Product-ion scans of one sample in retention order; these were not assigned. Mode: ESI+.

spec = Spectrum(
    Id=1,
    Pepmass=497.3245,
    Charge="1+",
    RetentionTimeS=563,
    ms2=[(293.259,62),(353.240,60),(365.338,107),(367.301,73),(376.267,150),(377.282,122),(378.360,58),(379.282,76),(383.404,87),(384.277,266),(385.255,86),(391.216,56),(409.328,105),(410.260,1000),(421.388,73),(423.429,120),(436.286,56),(437.334,296),(438.699,80),(439.343,196),(440.390,97),(441.397,57),(450.413,51),(461.368,89),(465.395,154),(478.438,181),(479.362,630),(480.341,324)]
)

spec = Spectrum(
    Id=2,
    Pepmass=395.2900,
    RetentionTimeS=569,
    ms2=[(98.097,29),(109.064,26),(109.101,23),(123.081,39),(123.116,30),(135.080,24),(140.107,314),(140.143,84),(141.110,185),(142.113,41),(149.059,157),(185.164,27),(195.138,34),(197.202,22),(241.140,128),(283.154,36),(283.187,1000),(311.161,24),(321.209,27),(335.216,29),(339.146,41),(342.276,24),(343.259,27),(360.288,28),(377.178,26),(377.264,31),(377.351,138),(378.269,20)]
)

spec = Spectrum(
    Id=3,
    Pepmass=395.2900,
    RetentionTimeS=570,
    ms2=[(140.122,62),(141.117,49),(283.228,162),(335.347,47),(337.307,23),(359.442,25),(363.331,25),(376.418,34),(377.371,278),(378.376,1000)]
)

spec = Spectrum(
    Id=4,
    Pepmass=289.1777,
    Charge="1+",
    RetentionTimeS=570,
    ms2=[(109.101,48),(121.101,54),(125.096,50),(135.080,80),(137.095,77),(149.059,444),(149.096,39),(151.111,51),(163.111,41),(167.106,54),(171.112,45),(177.127,69),(187.111,79),(189.090,48),(201.126,49),(215.106,37),(215.143,47),(229.158,71),(231.138,47),(233.116,36),(243.137,65),(243.174,85),(253.121,46),(261.184,39),(271.132,114),(271.168,137),(271.204,58),(289.176,1000)]
)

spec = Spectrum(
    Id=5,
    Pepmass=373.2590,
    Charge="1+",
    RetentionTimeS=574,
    ms2=[(140.184,31),(149.166,34),(187.197,25),(197.150,23),(235.290,26),(255.187,37),(260.318,46),(269.278,38),(271.186,76),(273.231,26),(289.252,29),(297.239,26),(299.301,85),(300.258,38),(301.276,33),(303.314,63),(313.285,103),(315.287,64),(316.298,78),(317.203,239),(327.241,78),(331.380,30),(337.229,67),(339.412,25),(341.349,65),(345.383,58),(355.298,1000),(356.229,919)]
)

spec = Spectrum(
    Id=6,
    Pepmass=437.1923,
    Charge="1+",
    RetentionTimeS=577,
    ms2=[(123.151,76),(138.103,106),(140.078,469),(183.197,336),(210.213,103),(310.273,737),(319.321,83),(325.208,178),(336.278,335),(337.156,73),(349.405,119),(353.269,129),(363.341,150),(376.372,135),(377.341,861),(378.329,315),(379.327,231),(380.274,70),(381.331,73),(390.373,80),(391.455,320),(392.451,356),(401.372,131),(404.370,129),(405.322,147),(418.461,219),(419.372,1000),(420.393,270)]
)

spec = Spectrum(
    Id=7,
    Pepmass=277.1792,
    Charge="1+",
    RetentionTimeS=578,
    ms2=[(93.070,33),(95.085,28),(109.101,209),(123.080,20),(125.023,29),(127.112,25),(135.080,77),(137.096,67),(149.059,382),(149.096,24),(155.106,39),(165.054,25),(175.111,20),(189.127,47),(191.106,46),(193.122,34),(203.107,25),(203.143,24),(215.142,50),(217.158,103),(219.137,36),(221.117,378),(231.174,20),(235.169,20),(249.184,28),(259.168,100),(259.204,28),(277.177,1000)]
)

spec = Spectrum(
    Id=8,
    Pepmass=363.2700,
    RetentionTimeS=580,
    ms2=[(140.130,45),(149.113,55),(209.197,1000),(223.239,49),(233.166,42),(241.187,44),(247.135,131),(249.216,51),(261.204,43),(265.216,51),(279.268,45),(289.298,117),(291.272,391),(293.244,61),(303.278,541),(304.361,40),(305.297,186),(306.266,79),(307.298,119),(317.380,61),(321.274,85),(327.389,115),(331.322,82),(335.297,50),(344.352,73),(345.310,747),(346.327,161),(348.305,217)]
)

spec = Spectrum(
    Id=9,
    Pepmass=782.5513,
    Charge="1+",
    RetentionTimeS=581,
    ms2=[(296.367,137),(366.045,118),(406.333,239),(407.388,376),(430.383,133),(454.077,165),(462.364,149),(514.916,179),(516.256,138),(594.559,251),(596.617,183),(601.499,151),(605.051,122),(670.637,113),(684.525,194),(695.668,117),(710.883,138),(722.553,362),(723.889,289),(724.538,215),(727.344,159),(736.726,186),(738.191,140),(747.620,177),(749.189,185),(750.591,248),(764.572,1000),(765.664,500)]
)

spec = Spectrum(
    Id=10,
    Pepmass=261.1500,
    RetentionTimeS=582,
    ms2=[(115.129,34),(123.129,23),(126.071,22),(135.063,35),(139.103,234),(149.116,107),(151.139,21),(161.198,26),(163.084,44),(165.215,21),(177.182,23),(179.185,24),(185.146,97),(187.152,38),(189.175,65),(191.124,28),(197.150,68),(198.192,68),(201.170,75),(203.134,242),(204.249,40),(205.162,121),(215.143,250),(217.195,83),(219.149,110),(233.188,162),(243.151,1000),(243.942,50)]
)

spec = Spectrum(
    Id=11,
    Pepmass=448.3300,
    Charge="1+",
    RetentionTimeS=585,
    ms2=[(121.084,59),(123.087,49),(248.203,48),(265.288,55),(279.245,63),(308.251,92),(318.273,64),(346.330,105),(347.179,55),(363.364,53),(364.307,94),(374.280,70),(376.279,334),(385.299,101),(388.230,122),(389.273,67),(390.368,950),(391.266,224),(392.193,660),(401.389,63),(402.731,66),(412.387,123),(413.357,83),(416.378,128),(429.417,100),(430.340,1000),(431.364,234),(432.233,123)]
)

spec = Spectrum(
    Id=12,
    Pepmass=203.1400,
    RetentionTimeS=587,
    ms2=[(55.045,34),(97.121,50),(98.005,22),(105.061,27),(107.126,60),(119.141,151),(121.100,140),(128.081,68),(133.058,803),(142.167,22),(143.087,937),(145.096,80),(147.115,1000),(155.149,85),(157.044,76),(161.096,875),(162.019,114),(163.008,21),(173.088,43),(175.092,655),(184.194,74),(185.128,952),(186.052,52),(193.248,21)]
)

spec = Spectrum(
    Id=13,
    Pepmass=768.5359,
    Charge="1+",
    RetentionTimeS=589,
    ms2=[(197.122,198),(326.364,214),(392.391,432),(393.479,1000),(440.416,179),(466.181,159),(475.578,170),(502.423,342),(510.445,218),(580.755,198),(581.579,157),(588.604,265),(621.688,193),(632.445,154),(654.545,233),(660.633,166),(670.985,181),(677.426,159),(683.580,259),(690.527,163),(708.431,407),(710.518,702),(719.589,188),(729.037,161),(733.543,216),(736.675,399),(750.513,773),(751.652,335)]
)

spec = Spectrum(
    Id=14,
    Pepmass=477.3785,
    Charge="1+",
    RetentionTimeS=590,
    ms2=[(102.125,1000),(364.343,97),(365.322,34),(376.313,625),(377.330,450),(378.327,135),(390.359,104),(419.491,38),(442.450,22),(445.431,38),(459.392,140),(460.444,66)]
)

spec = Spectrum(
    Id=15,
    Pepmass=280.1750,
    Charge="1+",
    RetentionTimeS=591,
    ms2=[(89.036,384),(119.070,25),(122.100,28),(141.132,28),(145.049,1000),(151.025,268),(152.156,28),(166.175,43),(181.165,67),(195.233,25),(196.082,24),(204.227,27),(205.251,30),(206.098,129),(207.071,229),(208.202,37),(221.150,58),(222.259,90),(224.259,36),(232.176,116),(233.138,71),(234.207,192),(236.249,25),(244.285,83),(248.291,36),(261.288,125),(262.293,750),(263.151,633)]
)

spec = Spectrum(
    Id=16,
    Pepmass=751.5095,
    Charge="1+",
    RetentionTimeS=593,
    ms2=[(101.059,966),(102.063,189),(111.044,85),(115.075,311),(123.080,57),(129.055,61),(149.848,42),(155.102,55),(169.085,146),(176.216,41),(187.096,139),(227.130,55),(241.143,168),(242.147,83),(287.148,527),(288.152,346),(294.838,50),(301.164,368),(302.167,310),(358.247,62),(369.940,43),(376.258,1000),(487.252,60),(488.257,100),(499.743,42),(541.126,41),(709.784,42),(719.434,48)]
)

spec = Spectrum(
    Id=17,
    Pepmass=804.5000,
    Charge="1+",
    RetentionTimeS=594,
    ms2=[(430.139,149),(502.854,129),(506.422,99),(522.457,93),(524.467,108),(538.044,210),(581.620,148),(590.596,95),(597.542,137),(605.614,312),(615.651,82),(617.404,111),(619.667,1000),(684.328,90),(692.502,235),(714.438,136),(741.032,93),(741.858,148),(743.955,194),(744.692,126),(746.479,159),(747.534,89),(757.654,101),(768.601,139),(772.539,317),(773.496,85),(786.654,805),(787.590,360)]
)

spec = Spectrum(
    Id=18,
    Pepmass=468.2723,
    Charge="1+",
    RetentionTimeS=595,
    ms2=[(138.058,83),(156.079,92),(295.084,92),(319.276,71),(337.257,73),(338.235,75),(365.319,69),(366.212,117),(367.252,84),(379.348,104),(384.234,118),(393.322,130),(394.346,94),(407.214,270),(408.297,239),(409.292,193),(410.284,396),(411.295,173),(431.490,75),(432.427,125),(433.356,92),(434.367,81),(435.318,102),(436.402,138),(449.417,594),(450.337,1000),(451.261,385),(453.387,71)]
)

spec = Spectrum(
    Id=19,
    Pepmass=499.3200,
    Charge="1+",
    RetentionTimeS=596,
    ms2=[(251.168,90),(253.216,74),(267.296,91),(293.181,118),(307.292,106),(309.293,112),(311.199,77),(325.249,84),(341.236,85),(367.319,134),(369.274,100),(383.288,120),(397.378,105),(398.414,135),(411.307,268),(412.329,1000),(414.292,69),(423.353,128),(425.379,215),(439.434,156),(440.372,136),(441.332,403),(467.340,174),(480.421,110),(481.366,695),(482.369,284),(490.330,137),(491.061,75)]
)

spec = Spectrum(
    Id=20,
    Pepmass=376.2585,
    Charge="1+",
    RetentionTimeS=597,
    ms2=[(209.043,75),(275.309,36),(293.163,1000),(302.277,396),(358.302,609),(359.142,50)]
)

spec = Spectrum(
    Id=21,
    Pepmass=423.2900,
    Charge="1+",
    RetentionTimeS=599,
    ms2=[(96.061,402),(98.077,52),(169.101,251),(195.096,28),(255.150,22),(307.193,30),(310.177,34),(320.277,24),(321.186,61),(350.230,1000),(363.189,47),(365.251,42),(376.290,58),(377.289,459),(378.292,301),(387.177,35),(391.330,37),(404.366,23),(405.291,238),(406.247,27)]
)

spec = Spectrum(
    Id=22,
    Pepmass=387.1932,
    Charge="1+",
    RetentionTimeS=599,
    ms2=[(105.070,97),(175.015,121),(231.078,72),(275.067,86),(331.130,1000),(387.191,105)]
)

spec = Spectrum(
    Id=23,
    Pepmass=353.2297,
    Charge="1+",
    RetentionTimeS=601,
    ms2=[(123.059,45),(149.061,50),(171.111,27),(179.112,26),(187.216,32),(195.088,29),(197.202,26),(231.070,60),(237.185,60),(239.147,92),(251.132,159),(269.127,1000),(269.940,27),(271.133,133),(277.198,225),(279.203,39),(289.164,100),(293.228,56),(295.245,60),(297.157,31),(307.278,153),(311.150,23),(317.245,83),(321.212,869),(323.323,23),(325.134,24),(335.236,625),(336.188,23)]
)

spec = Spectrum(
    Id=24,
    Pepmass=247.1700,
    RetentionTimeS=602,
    ms2=[(125.146,31),(135.113,270),(149.127,340),(151.097,33),(163.119,30),(173.115,65),(175.197,30),(177.124,166),(187.195,65),(189.159,62),(191.138,136),(201.156,50),(203.207,58),(219.152,109),(229.219,1000),(230.227,27)]
)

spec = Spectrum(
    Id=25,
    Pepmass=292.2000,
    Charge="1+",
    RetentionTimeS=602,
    ms2=[(149.129,96),(150.111,71),(155.800,39),(170.169,83),(189.132,44),(190.125,43),(192.230,35),(193.195,37),(194.213,45),(204.149,58),(209.220,177),(217.143,55),(218.234,62),(220.153,57),(221.279,51),(231.294,58),(233.245,48),(234.197,50),(235.294,75),(236.210,39),(246.216,75),(249.268,44),(250.235,49),(256.205,91),(257.202,35),(273.240,205),(274.210,1000),(275.188,182)]
)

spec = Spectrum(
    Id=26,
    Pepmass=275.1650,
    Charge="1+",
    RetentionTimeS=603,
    ms2=[(125.106,38),(135.074,184),(149.106,93),(153.096,1000),(163.211,23),(177.127,38),(179.230,25),(187.128,22),(201.177,52),(203.127,51),(205.197,47),(213.269,27),(215.185,95),(216.235,22),(217.238,70),(218.165,20),(219.186,183),(229.193,129),(231.164,71),(233.235,44),(239.288,22),(247.231,101),(257.221,490),(258.300,35)]
)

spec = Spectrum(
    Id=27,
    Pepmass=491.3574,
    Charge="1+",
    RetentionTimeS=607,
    ms2=[(116.106,274),(376.304,1000),(377.010,71),(379.362,23),(404.357,27),(431.323,24),(433.321,185),(473.448,85),(474.314,24)]
)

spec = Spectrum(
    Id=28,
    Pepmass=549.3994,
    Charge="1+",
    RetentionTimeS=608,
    ms2=[(156.098,117),(174.107,198),(376.286,567),(377.233,20),(436.467,31),(437.456,24),(473.422,21),(489.347,20),(491.410,23),(530.594,44),(531.461,1000),(532.478,26)]
)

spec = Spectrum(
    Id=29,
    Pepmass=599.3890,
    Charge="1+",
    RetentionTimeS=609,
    ms2=[(138.105,116),(152.152,89),(184.180,399),(196.148,44),(210.187,66),(216.131,330),(224.207,1000),(298.239,847),(302.193,151),(311.278,47),(351.157,42),(367.289,39),(385.339,217),(393.358,41),(445.317,49),(459.471,87),(467.422,239),(487.491,59),(499.407,560),(512.433,79),(523.410,54),(525.408,84),(539.418,133),(541.439,72),(554.457,54),(567.389,60),(581.413,247),(582.444,41)]
)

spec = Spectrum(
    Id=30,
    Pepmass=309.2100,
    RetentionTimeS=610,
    ms2=[(109.139,25),(123.143,62),(125.141,34),(137.133,29),(140.173,47),(149.142,41),(163.110,38),(175.127,26),(181.161,27),(183.215,26),(193.093,80),(195.163,42),(207.148,26),(221.092,104),(235.235,38),(249.293,38),(251.257,92),(252.289,55),(253.151,158),(255.196,63),(263.262,99),(271.777,27),(273.215,151),(277.293,69),(281.250,37),(290.257,44),(291.233,1000),(292.161,35)]
)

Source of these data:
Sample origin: Homo sapiens
Instrument: LTQ Orbitrap Velos
Method: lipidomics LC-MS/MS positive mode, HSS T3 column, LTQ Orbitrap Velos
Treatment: mock infection
Time: 0 h
Material: primary human airway epithelial cells
Study: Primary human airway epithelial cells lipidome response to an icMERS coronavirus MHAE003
